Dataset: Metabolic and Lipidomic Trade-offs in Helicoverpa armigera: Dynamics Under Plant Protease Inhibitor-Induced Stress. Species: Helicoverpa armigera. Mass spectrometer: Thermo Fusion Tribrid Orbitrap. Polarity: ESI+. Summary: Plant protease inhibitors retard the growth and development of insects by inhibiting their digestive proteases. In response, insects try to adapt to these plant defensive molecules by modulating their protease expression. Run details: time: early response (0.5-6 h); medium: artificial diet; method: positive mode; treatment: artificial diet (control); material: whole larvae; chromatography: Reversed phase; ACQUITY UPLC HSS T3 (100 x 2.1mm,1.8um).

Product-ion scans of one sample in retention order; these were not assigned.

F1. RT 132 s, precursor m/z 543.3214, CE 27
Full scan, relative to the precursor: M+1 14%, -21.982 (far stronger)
86.0960/144
87.0993/32
146.9809/1000
147.9842/83
337.2715/96
338.2748/376
359.2531/32
360.2566/112
483.2451/137
484.2484/943
543.3217/325

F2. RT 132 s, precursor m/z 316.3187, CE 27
88.0752/27
106.0856/40
280.2615/6
298.3081/35
316.3186/1000

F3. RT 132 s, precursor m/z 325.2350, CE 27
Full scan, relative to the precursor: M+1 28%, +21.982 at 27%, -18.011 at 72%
97.1007/31
99.0799/34
107.0849/22
125.0953/54
275.1986/37
293.2089/1000
307.2245/107

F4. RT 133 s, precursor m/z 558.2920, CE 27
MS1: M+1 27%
86.0960/354
104.1064/27
162.9546/1000
337.2712/118
499.2186/997
558.2918/365

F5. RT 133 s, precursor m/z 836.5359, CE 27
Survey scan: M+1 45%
86.0959/87
146.9807/426
184.0721/45
337.2711/158
359.2527/77
483.2446/1000
484.2486/27
542.3179/788
543.3213/32

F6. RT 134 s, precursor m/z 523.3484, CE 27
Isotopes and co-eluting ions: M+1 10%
86.0960/26
184.0722/1000
185.0755/531
186.0763/648
187.0796/141
338.2747/52
505.3345/35
523.3450/38

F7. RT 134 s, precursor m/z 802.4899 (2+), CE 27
86.0959/69
146.9807/318
173.5009/64
337.2710/123
359.2531/52
483.2446/789
484.2479/176
542.3177/1000
543.3207/210

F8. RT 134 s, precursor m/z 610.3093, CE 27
86.0959/102
95.0850/29
101.0630/24
146.9808/359
158.0800/32
158.1883/21
176.0905/27
184.0726/26
220.0354/150
227.1989/269
286.7247/22
318.7298/24
337.2711/1000
355.0674/24
359.2526/36
461.8067/20
483.2447/750
483.2854/29
542.3178/516

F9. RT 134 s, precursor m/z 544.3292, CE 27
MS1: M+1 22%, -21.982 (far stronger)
86.0960/171
87.0992/50
104.1063/48
146.9807/930
147.9841/131
148.9850/177
184.0720/792
207.9967/50
337.2712/105
338.2747/159
339.2775/320
359.2530/30
360.2564/52
361.2594/96
484.2482/193
485.2508/1000
544.3242/382

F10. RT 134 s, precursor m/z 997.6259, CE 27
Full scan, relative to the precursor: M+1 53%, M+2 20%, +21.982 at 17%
86.0960/20
184.0721/1000
502.3259/36
520.3364/160

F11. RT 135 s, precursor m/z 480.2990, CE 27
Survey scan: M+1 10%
81.0695/25
95.0850/29
308.2932/80
337.2714/270
338.2748/200
339.2775/1000

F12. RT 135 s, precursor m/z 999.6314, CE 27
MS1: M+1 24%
86.0959/24
184.0720/1000
185.0755/193
186.0763/60
337.2712/40
503.3292/22
520.3360/54
521.3393/78
522.3420/57

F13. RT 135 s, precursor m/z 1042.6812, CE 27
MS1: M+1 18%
86.0959/24
184.0720/1000
185.0755/250
186.0762/138
520.3359/42
521.3392/87
522.3419/75
523.3444/38

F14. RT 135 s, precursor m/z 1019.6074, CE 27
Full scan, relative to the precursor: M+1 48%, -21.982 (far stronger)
86.0959/81
104.1064/22
146.9807/377
184.0719/107
337.2711/132
359.2527/76
483.2446/1000
542.3177/903

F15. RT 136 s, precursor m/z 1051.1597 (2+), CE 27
86.0960/86
104.1064/359
146.9807/52
173.5006/107
184.0720/1000
198.0875/152
337.2711/118
483.2444/294
484.2475/55
502.3250/72
520.3364/344
521.3390/68
531.3209/72
531.8224/32
534.3528/40
542.3177/619
543.3203/103
790.9849/131
791.4886/42
1039.6633/38
1051.1512/136
1061.6403/34

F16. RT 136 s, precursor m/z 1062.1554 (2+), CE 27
86.0960/38
146.9808/86
337.2711/22
483.2447/478
484.2481/41
542.3178/1000
543.3212/110

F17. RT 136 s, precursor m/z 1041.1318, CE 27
184.0723/1000
185.0753/110
502.3264/21
503.3297/20
520.3367/104
521.3400/104

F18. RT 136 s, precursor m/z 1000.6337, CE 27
86.0960/24
184.0720/1000
185.0755/255
186.0763/153
337.2711/61
338.2741/38
503.3285/20
520.3353/37
521.3396/62
522.3420/66
523.3444/43

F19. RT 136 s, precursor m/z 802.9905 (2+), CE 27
86.0958/107
146.9808/440
148.8260/42
148.8366/44
148.8496/70
148.8589/35
173.5027/73
184.0720/39
263.5525/27
272.5210/27
337.2708/227
338.2755/69
359.2544/60
483.2448/831
483.2846/29
484.2479/429
485.2538/65
542.3180/1000
543.3211/625
544.3267/68
592.2730/28
1000.1304/27

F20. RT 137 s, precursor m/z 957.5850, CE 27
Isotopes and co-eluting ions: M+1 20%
337.2711/1000
338.2745/988
339.2774/463

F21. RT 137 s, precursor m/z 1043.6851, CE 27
86.0960/24
184.0720/1000
185.0755/179
186.0763/133
187.0796/25
520.3362/68
521.3393/43
522.3422/57
523.3439/37

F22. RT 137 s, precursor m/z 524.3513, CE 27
95.0850/22
135.1160/23
184.0720/180
185.0756/123
186.0764/197
187.0798/71
265.2507/27
339.2868/1000
352.2820/22

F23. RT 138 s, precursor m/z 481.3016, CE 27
81.0694/28
95.0850/37
96.0884/22
308.2932/45
309.2961/295
337.2713/81
338.2747/628
339.2776/255
340.2803/1000

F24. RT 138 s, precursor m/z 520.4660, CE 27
184.0722/1000

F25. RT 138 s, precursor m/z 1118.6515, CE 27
86.0959/32
124.9989/20
148.8271/23
148.8375/42
148.8482/26
184.0721/1000
502.3268/37
520.3371/115

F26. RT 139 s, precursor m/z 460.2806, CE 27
155.0094/1000
213.2644/578
230.8351/540
246.0085/606
249.2165/595
263.2351/974
294.8850/547
306.2769/803
313.7671/691
460.2805/680

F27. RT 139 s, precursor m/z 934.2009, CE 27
160.9009/902
244.0410/975
349.2486/974
559.6232/1000
689.8014/967
882.8992/974

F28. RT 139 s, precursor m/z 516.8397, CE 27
136.9391/110
179.9809/422
210.9661/96
250.9669/87
319.1917/117
407.6952/95
407.7300/146
407.7586/116
454.1106/89
454.9897/80
455.1837/602
456.1868/137
457.2308/145
473.1947/1000
474.1987/444

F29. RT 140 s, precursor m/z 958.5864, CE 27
307.2802/21
337.2711/822
338.2746/1000
339.2773/575
340.2802/198

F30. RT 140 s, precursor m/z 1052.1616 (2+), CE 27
86.0960/166
104.1063/523
146.9807/120
173.4993/106
184.0720/1000
185.0754/68
198.0878/241
337.2712/127
483.2448/277
484.2481/131
502.3274/69
520.3361/190
521.3386/128
531.3207/62
531.8247/53
532.3244/78
542.3179/497
543.3215/249
544.3240/63
791.4880/77
791.9853/204
1052.1550/115

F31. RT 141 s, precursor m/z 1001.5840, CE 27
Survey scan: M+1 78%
184.0720/414
185.0755/70
186.0763/47
337.2711/1000
339.2866/52
520.3360/25

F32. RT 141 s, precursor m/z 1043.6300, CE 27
86.0959/28
184.0720/1000
185.0755/117
186.0763/82
502.3271/30
520.3358/84
521.3375/26
522.3414/31
523.3466/21

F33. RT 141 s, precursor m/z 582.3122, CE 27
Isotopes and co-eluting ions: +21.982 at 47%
98.9835/66
102.9292/66
106.8815/68
121.1011/65
136.0305/64
155.0093/748
184.0722/432
218.8908/65
236.8796/76
266.2556/124
329.3930/62
339.2878/239
340.2902/1000
343.1674/128
407.9175/75

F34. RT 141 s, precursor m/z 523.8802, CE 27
86.0960/40
95.0850/22
184.0721/1000
185.0757/550
186.0764/674
187.0798/158
265.2508/28
338.2748/22
339.2869/978
505.3349/32

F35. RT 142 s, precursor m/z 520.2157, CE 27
184.0722/1000

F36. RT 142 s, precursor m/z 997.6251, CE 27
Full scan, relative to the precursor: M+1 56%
86.0960/21
184.0722/1000
502.3261/40
520.3365/159

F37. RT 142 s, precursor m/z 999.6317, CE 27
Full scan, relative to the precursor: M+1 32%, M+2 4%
86.0960/24
184.0721/1000
185.0755/187
186.0762/56
337.2713/39
503.3293/21
520.3362/55
521.3396/83
522.2535/24
522.3422/62

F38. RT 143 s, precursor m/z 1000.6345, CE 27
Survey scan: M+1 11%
86.0959/24
184.0720/1000
185.0756/257
186.0763/144
337.2710/67
338.2743/41
520.3355/39
521.3397/68
522.3422/85
523.2537/20
523.3453/31

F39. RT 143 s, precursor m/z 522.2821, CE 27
184.0723/1000
185.0754/401
186.0763/285
504.3324/30

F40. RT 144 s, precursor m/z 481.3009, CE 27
81.0694/30
95.0851/36
96.0883/27
109.1005/21
308.2926/86
309.2960/525
337.2712/59
338.2745/667
339.2775/287
340.2801/1000

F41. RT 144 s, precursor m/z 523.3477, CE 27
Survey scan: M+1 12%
86.0960/29
104.1064/35
184.0722/1000
185.0757/527
186.0764/653
187.0798/136
338.2747/40
505.3349/44
523.3450/46

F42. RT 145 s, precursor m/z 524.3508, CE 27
95.0851/24
135.1160/20
184.0721/51
185.0757/34
186.0764/54
265.2508/26
339.2869/1000
352.2823/22

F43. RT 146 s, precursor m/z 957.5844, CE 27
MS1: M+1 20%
337.2711/1000
338.2746/967
339.2774/440

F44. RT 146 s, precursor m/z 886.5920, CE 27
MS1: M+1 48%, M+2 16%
337.2712/1000

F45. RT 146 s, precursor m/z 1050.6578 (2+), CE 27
86.0957/97
104.1064/796
119.5968/71
146.9811/103
173.4946/193
173.5042/362
184.0720/1000
198.0871/173
277.5093/71
337.2704/305
406.7239/70
412.5645/70
483.2446/343
502.3271/133
520.3358/559
531.3220/119
534.3524/88
542.3184/611
790.9837/134
1050.6472/288
1195.5803/78
1207.3940/73

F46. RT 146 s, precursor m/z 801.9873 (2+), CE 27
86.0958/47
104.1064/207
134.2755/21
146.9809/206
173.4965/62
173.5057/35
337.2719/75
359.2545/38
393.2705/46
408.3741/23
431.2838/125
469.1483/20
483.2448/821
483.3038/21
484.2483/77
542.3177/1000
543.3217/119
657.5538/21
840.2238/23
863.6378/20

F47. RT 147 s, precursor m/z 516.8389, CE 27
77.0783/120
142.9742/98
144.9459/102
148.8196/149
148.8315/151
148.8420/202
148.8541/230
148.8654/119
148.9145/102
179.9809/457
197.8224/97
198.8599/99
208.0122/104
346.2550/105
455.1826/634
456.1875/222
457.2300/228
473.1937/1000
474.1984/459

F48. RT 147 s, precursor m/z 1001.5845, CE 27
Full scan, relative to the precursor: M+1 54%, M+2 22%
104.1064/53
184.0720/295
185.0754/44
186.0765/35
337.2711/1000
339.2871/71
482.3206/22
520.3357/25
522.3414/27

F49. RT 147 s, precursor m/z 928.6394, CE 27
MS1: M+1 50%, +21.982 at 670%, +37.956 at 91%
86.0960/23
104.1064/122
184.0720/1000
502.3259/58
520.3360/275

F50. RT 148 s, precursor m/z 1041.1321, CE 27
86.0960/24
104.1064/152
184.0721/1000
185.0755/112
502.3258/48
503.3291/47
520.3363/221
521.3396/217

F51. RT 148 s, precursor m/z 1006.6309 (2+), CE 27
86.0958/38
104.1064/202
146.9807/47
148.8462/27
173.4962/22
184.0720/1000
337.2707/23
483.2447/183
484.2478/24
502.3254/104
520.3362/855
542.3181/321
543.3221/57

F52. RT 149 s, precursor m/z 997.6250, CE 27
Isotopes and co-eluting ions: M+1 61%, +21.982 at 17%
86.0960/23
104.1064/158
184.0721/1000
502.3258/95
520.3362/410

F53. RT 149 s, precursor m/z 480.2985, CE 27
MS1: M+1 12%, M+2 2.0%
81.0695/24
95.0850/29
308.2928/262
337.2712/268
338.2746/211
339.2774/1000

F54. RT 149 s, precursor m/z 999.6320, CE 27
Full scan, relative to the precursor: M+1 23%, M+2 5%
86.0960/28
104.1064/200
105.1097/35
184.0720/1000
185.0755/187
186.0763/66
337.2711/49
502.3259/35
503.3289/50
504.3314/35
520.3361/157
521.3394/223
522.2529/63
522.3420/162

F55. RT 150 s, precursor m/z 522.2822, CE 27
86.0960/27
104.1065/231
105.1098/78
184.0723/1000
185.0754/406
186.0764/280
337.2715/27
504.3322/99

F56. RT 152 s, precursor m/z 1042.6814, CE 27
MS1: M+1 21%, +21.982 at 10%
86.0958/42
104.1064/362
105.1097/58
146.9807/61
184.0720/1000
185.0755/226
186.0762/111
187.0800/22
483.2449/179
484.2481/121
502.3260/30
503.3291/53
504.3320/34
520.3362/127
521.3396/208
522.3421/210
523.3444/96
542.3177/96
543.3214/112

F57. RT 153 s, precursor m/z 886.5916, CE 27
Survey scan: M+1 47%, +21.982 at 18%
263.2347/27
306.2766/28
337.2710/1000
460.2790/50
478.2898/36

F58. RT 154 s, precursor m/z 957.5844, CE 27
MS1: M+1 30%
81.0693/23
125.9799/25
263.2350/23
272.0309/22
327.8861/21
337.2711/965
338.2744/1000
339.2773/499
460.2775/48
461.2806/62
462.2837/34
478.2900/43
479.2934/69
480.2964/48
494.0172/26
507.1672/24
539.5212/22
887.1617/23

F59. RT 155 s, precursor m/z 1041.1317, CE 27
86.0960/32
104.1064/248
105.1097/26
184.0720/1000
185.0755/99
483.2449/52
502.3257/65
503.3291/59
520.3361/291
521.3395/289
542.3181/40

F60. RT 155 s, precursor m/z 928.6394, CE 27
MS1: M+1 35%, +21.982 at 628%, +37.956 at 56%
86.0959/29
104.1063/256
184.0720/1000
406.0841/21
502.3271/125
520.3357/422

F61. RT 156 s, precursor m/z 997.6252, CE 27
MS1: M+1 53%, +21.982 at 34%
86.0959/24
104.1064/202
184.0720/1000
502.3255/107
520.3360/455

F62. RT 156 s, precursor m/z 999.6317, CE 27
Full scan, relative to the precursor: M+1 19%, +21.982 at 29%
86.0960/26
104.1064/207
105.1097/33
184.0720/1000
185.0755/176
186.0761/61
337.2717/52
461.2008/62
502.3244/35
503.3293/50
504.3306/35
520.3359/146
521.3392/235
522.2530/195
522.3415/164

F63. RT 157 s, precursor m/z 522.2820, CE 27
86.0960/28
104.1064/251
105.1097/82
184.0722/1000
185.0755/406
186.0764/282
337.2715/40
504.3321/104
